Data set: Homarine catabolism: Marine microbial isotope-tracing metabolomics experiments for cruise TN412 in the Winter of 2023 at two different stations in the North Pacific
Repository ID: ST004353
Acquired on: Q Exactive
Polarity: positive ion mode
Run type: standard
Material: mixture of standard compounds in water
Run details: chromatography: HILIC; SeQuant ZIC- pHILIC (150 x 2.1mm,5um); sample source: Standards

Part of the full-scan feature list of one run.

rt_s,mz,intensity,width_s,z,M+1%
108,224.128,1.7e5,15,-,-
108,101.024,1.6e5,6,-,-
108,328.125,1.0e5,9,-,-
108,367.024,9.8e4,9,-,-
108,216.988,8.6e4,8,-,-
108,182.222,7.9e4,7,-,-
108,454.977,5.4e4,6,-,-
108,95.019,4.7e4,19,-,-
108,460.270,3.8e4,6,-,-
109,132.132,2.0e5,7,-,-
109,136.157,1.7e5,6,-,-
109,277.066,1.7e5,7,-,-
109,103.087,1.4e5,6,-,-
109,362.181,7.6e4,22,-,-
109,494.996,5.2e4,8,-,-
109,117.102,3.8e4,88,-,-
109,392.288,3.7e4,30,-,-
109,286.180,3.0e4,24,-,-
110,349.013,2.1e5,9,-,-
110,147.065,1.9e5,6,-,-
110,129.055,1.6e5,6,-,-
110,128.107,9.2e4,36,-,-
110,436.342,4.1e4,13,-,-
110,126.103,3.8e4,10,-,-
110,348.166,3.4e4,14,-,-
110,115.095,3.0e4,20,-,-
110,389.005,2.8e4,7,-,-
111,241.105,9.6e4,7,-,-
111,102.067,6.8e4,13,-,-
111,310.186,4.6e4,8,-,-
111,247.118,3.8e4,6,-,-
111,275.914,3.0e4,13,-,-
111,100.087,3.0e4,13,-,-
111,109.102,3.0e4,95,-,-
112,264.181,1.9e5,7,-,-
112,219.123,1.2e5,7,-,-
112,322.186,4.4e4,8,-,-
112,229.107,4.4e4,7,-,-
112,199.170,3.9e4,34,-,-
112,112.200,3.2e4,84,-,-
